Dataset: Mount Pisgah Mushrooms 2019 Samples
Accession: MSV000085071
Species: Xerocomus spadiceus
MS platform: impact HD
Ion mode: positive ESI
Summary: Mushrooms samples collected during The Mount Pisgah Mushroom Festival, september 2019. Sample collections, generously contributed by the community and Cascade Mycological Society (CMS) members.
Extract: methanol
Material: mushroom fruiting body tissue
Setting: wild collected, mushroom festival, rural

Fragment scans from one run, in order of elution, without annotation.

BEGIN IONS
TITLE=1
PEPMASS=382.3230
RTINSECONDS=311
71.053 8
88.082 100
89.085 4
105.042 4
161.109 3
277.201 5
313.256 7
316.249 4
318.270 5
380.251 7
END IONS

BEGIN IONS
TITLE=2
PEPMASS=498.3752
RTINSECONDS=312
144.078 5
236.133 100
237.136 12
393.289 7
409.285 38
410.289 8
480.364 18
481.366 5
496.357 7
498.374 87
END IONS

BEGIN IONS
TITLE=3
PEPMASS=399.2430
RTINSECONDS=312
83.055 11
98.956 51
101.068 26
105.041 17
124.974 21
142.986 40
199.053 100
299.148 20
396.339 7
397.285 26
END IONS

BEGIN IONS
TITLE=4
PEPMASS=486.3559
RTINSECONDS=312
88.082 24
98.955 7
101.067 16
142.986 15
199.053 100
236.132 13
299.149 59
300.152 9
399.242 23
484.358 7
END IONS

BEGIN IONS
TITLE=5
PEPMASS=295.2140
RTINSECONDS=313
81.003 4
91.025 4
95.020 4
105.041 6
107.021 5
133.076 7
184.056 12
184.092 11
212.088 100
229.115 8
END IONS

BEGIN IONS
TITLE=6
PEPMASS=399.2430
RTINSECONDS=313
74.064 32
88.082 38
98.955 60
101.068 28
105.042 19
142.985 38
199.055 66
396.336 24
397.284 100
397.343 20
END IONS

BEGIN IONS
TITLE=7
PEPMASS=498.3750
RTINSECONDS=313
144.077 5
236.132 100
237.136 12
480.364 17
481.368 6
498.375 90
END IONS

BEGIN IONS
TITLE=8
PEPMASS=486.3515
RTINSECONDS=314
88.082 14
130.060 15
199.053 47
222.116 24
236.133 100
237.136 14
299.149 24
430.281 20
468.364 23
484.357 21
END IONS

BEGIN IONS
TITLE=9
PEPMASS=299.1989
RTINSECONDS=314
156.058 3
170.074 2
184.055 11
184.091 12
212.089 100
213.092 12
229.116 9
299.199 3
END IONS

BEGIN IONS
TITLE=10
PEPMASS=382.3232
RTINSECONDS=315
71.053 11
88.082 100
105.041 38
130.025 8
209.181 6
244.188 7
277.201 8
279.265 17
313.252 31
337.192 10
END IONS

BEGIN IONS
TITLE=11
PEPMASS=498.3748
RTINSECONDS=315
236.133 12
393.289 14
394.293 3
409.285 100
410.289 23
411.292 4
480.364 2
496.357 19
498.374 12
END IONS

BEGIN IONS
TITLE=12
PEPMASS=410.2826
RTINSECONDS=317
81.038 8
84.014 41
88.081 8
95.056 9
102.026 30
109.074 7
130.024 100
131.027 8
148.037 95
149.039 5
END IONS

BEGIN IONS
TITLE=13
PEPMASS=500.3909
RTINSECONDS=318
144.078 4
162.090 2
236.133 100
237.136 12
482.379 9
483.382 3
498.375 7
500.390 41
END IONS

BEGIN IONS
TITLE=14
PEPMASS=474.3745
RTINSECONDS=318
144.078 5
236.133 100
237.136 11
313.262 3
456.362 17
457.365 5
472.357 3
474.374 74
END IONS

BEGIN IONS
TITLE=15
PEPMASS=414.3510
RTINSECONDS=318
86.029 26
87.034 5
88.082 100
89.085 10
95.056 8
98.956 4
105.040 13
121.075 5
412.326 5
412.362 6
END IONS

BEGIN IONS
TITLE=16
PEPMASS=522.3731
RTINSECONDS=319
184.053 13
337.263 9
417.290 8
419.305 14
433.286 43
434.290 12
435.301 100
436.305 28
520.356 11
522.372 20
END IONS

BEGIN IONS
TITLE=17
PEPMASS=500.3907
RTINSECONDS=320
144.078 4
236.132 100
237.136 10
320.283 5
480.363 10
481.367 3
482.378 5
498.375 47
500.390 21
END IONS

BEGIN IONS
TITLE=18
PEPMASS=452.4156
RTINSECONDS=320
86.030 42
98.955 10
105.009 13
122.037 8
123.090 8
154.987 27
263.221 10
320.283 100
337.263 24
339.279 22
END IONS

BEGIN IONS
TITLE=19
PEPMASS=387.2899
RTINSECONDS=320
88.082 8
95.056 5
105.009 39
106.012 5
107.005 4
122.037 7
320.283 81
321.286 100
322.289 12
387.290 4
END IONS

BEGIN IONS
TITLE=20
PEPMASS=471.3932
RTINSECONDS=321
88.081 3
105.009 14
122.037 10
236.132 16
320.283 100
321.287 26
322.289 4
384.285 7
END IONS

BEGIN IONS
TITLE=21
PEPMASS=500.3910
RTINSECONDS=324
144.078 5
236.133 100
237.136 12
480.364 2
482.380 14
483.384 4
498.375 11
500.391 69
END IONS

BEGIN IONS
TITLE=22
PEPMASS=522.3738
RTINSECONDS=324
236.132 4
419.306 15
420.310 4
433.286 24
434.291 6
435.302 100
436.305 30
437.309 4
520.356 5
522.373 21
END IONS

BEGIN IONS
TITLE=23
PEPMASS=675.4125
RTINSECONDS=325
239.163 32
293.214 25
321.248 21
329.285 19
389.312 30
407.325 22
417.307 20
435.319 100
436.324 36
453.330 19
END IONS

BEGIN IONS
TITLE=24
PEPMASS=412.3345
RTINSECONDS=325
88.082 100
105.042 23
157.078 18
159.094 19
249.148 23
250.155 21
251.162 19
375.299 26
409.348 17
410.349 21
END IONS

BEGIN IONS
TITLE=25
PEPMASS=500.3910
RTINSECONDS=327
144.078 5
236.133 100
237.136 12
480.363 4
482.379 12
483.382 4
498.375 22
500.391 59
END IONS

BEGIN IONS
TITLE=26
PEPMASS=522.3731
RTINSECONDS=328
184.052 8
337.263 11
417.291 12
419.307 13
433.285 74
434.288 21
435.302 100
436.306 28
520.355 16
522.372 25
END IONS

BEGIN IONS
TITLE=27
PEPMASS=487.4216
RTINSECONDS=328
88.082 30
105.042 100
122.070 81
130.061 10
222.117 19
243.195 10
261.206 17
348.316 14
382.301 63
383.305 17
END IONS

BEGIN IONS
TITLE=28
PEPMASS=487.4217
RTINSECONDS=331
88.082 40
95.056 15
105.042 100
122.070 92
123.074 17
148.052 14
218.135 15
236.132 35
261.205 18
382.301 52
END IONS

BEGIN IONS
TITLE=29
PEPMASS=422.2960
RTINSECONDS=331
88.082 14
105.009 15
105.042 81
234.074 41
248.092 34
279.134 25
296.281 98
297.285 22
349.218 100
422.296 44
END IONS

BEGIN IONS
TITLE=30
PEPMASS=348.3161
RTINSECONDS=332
79.023 5
81.039 5
88.082 7
95.056 9
105.042 100
106.045 10
144.057 7
172.055 16
262.108 26
279.135 25
END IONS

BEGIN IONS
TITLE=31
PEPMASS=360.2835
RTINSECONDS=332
88.082 5
95.057 2
105.009 24
122.036 4
293.282 4
296.282 100
297.284 22
298.295 2
END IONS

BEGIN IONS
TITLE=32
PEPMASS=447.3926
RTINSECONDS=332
105.009 11
105.041 8
122.038 9
122.071 8
170.005 67
187.033 17
296.282 100
297.287 22
360.282 11
445.352 10
END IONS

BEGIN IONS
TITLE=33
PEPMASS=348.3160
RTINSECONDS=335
81.039 17
105.042 49
153.066 100
156.117 17
166.138 17
219.117 51
236.219 36
264.216 85
290.235 47
322.262 23
END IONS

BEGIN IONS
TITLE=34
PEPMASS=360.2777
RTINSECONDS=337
88.081 13
105.038 2
151.086 3
223.200 4
275.178 2
293.282 6
296.277 3
297.284 4
360.276 100
END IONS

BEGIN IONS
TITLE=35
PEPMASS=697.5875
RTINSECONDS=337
105.042 10
122.069 5
360.278 100
361.281 26
372.239 5
386.300 5
388.273 7
389.306 48
390.309 11
396.237 8
END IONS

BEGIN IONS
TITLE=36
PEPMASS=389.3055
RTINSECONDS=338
89.085 11
105.009 31
105.042 13
107.006 11
150.106 17
248.185 20
266.199 20
322.299 77
323.303 100
389.306 78
END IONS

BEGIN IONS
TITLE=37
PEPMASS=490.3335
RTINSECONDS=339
71.053 8
88.082 100
89.084 7
105.041 10
122.070 6
128.992 5
185.061 11
322.299 4
384.317 19
385.320 7
END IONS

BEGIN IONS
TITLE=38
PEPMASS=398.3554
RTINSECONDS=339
71.053 12
88.082 100
89.086 5
105.042 15
120.053 7
122.071 4
128.993 3
138.977 3
166.062 4
315.232 3
END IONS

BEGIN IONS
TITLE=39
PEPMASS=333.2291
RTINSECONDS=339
95.054 7
105.041 5
109.073 6
163.023 5
243.091 5
301.199 5
333.229 100
END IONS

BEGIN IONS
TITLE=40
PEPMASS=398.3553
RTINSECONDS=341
71.053 13
81.039 7
88.082 100
95.055 6
105.042 35
122.070 17
172.054 37
245.149 44
315.229 46
320.281 12
END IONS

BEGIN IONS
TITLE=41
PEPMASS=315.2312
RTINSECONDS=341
129.044 6
130.040 5
132.056 4
144.056 6
158.037 6
172.054 100
173.057 10
200.123 4
245.149 35
315.230 8
END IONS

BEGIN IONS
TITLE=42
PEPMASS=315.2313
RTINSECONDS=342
129.044 6
130.040 5
132.055 7
144.056 7
158.037 4
172.054 100
173.058 10
200.124 4
245.149 31
315.232 6
END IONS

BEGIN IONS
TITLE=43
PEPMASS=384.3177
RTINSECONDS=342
81.039 4
88.082 4
95.056 5
105.041 100
106.044 7
122.070 18
148.052 10
190.102 4
204.120 4
384.318 12
END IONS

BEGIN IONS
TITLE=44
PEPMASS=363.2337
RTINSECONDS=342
105.042 100
144.056 22
158.075 26
172.053 35
201.082 11
214.140 12
276.126 78
277.126 10
293.151 39
363.234 25
END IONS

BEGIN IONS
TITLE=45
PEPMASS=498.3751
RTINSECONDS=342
122.070 2
144.077 5
236.133 100
237.135 15
358.300 2
480.364 15
481.365 6
484.395 3
498.374 68
END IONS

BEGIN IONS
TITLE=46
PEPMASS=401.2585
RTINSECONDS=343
71.053 4
88.082 27
105.042 17
106.044 6
107.059 4
122.070 6
172.053 3
315.235 4
398.252 3
401.258 100
END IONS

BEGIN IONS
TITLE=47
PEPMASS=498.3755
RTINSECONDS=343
105.042 4
122.070 2
144.077 5
236.132 100
237.136 11
409.285 3
480.363 13
481.365 4
484.396 3
498.374 65
END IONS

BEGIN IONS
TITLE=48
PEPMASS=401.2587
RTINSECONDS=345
81.039 3
88.083 12
105.042 100
106.046 6
109.073 4
122.070 37
123.077 4
149.107 5
399.302 7
401.262 9
END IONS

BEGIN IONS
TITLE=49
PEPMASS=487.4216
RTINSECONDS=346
88.082 28
105.041 89
106.045 7
122.070 100
123.073 9
149.108 5
279.217 5
382.302 5
400.313 79
401.317 22
END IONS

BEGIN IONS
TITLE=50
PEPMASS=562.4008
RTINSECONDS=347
71.052 8
88.082 100
89.086 8
100.084 8
105.042 8
238.163 18
307.097 6
363.161 23
364.165 9
419.227 8
END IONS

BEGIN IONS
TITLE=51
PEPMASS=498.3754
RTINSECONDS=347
144.078 5
236.133 100
237.135 14
409.282 5
436.375 2
480.365 18
481.368 6
498.374 83
END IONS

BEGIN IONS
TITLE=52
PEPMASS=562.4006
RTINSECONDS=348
71.052 8
86.065 10
88.082 100
105.041 20
116.043 9
131.059 9
307.099 8
337.200 8
363.167 11
559.373 7
END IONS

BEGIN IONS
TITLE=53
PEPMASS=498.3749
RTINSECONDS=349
105.040 3
144.077 4
236.133 100
237.137 12
238.138 3
393.289 3
409.286 7
480.363 16
481.367 6
498.375 81
END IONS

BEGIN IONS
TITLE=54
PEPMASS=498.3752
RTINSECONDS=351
105.041 3
144.078 5
236.132 100
237.137 11
480.363 16
481.364 6
498.375 82
END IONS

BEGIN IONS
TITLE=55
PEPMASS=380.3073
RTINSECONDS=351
72.048 84
81.039 16
93.040 8
95.056 20
109.074 11
118.059 100
119.060 12
133.076 8
157.078 7
161.109 5
END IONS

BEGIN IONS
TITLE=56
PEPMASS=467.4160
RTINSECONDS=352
71.053 8
72.048 3
88.082 100
89.085 6
105.042 2
118.060 14
146.036 4
159.069 3
188.050 17
236.133 2
END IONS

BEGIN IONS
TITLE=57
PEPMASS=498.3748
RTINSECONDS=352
105.042 21
122.070 12
144.078 5
236.133 100
237.136 10
409.285 4
480.364 18
481.370 4
498.375 77
END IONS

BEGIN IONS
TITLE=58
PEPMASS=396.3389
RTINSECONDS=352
72.048 39
88.082 42
118.059 100
157.078 23
185.111 23
197.112 22
199.128 23
211.130 43
251.164 46
253.179 35
END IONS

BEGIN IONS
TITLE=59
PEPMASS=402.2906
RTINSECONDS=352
88.082 65
89.084 6
103.024 8
105.041 11
120.054 90
121.037 7
121.059 7
149.037 5
166.063 30
402.289 100
END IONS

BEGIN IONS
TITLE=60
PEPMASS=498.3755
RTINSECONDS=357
88.082 2
144.078 5
236.133 100
237.136 13
409.287 2
480.364 16
481.365 4
498.375 83
END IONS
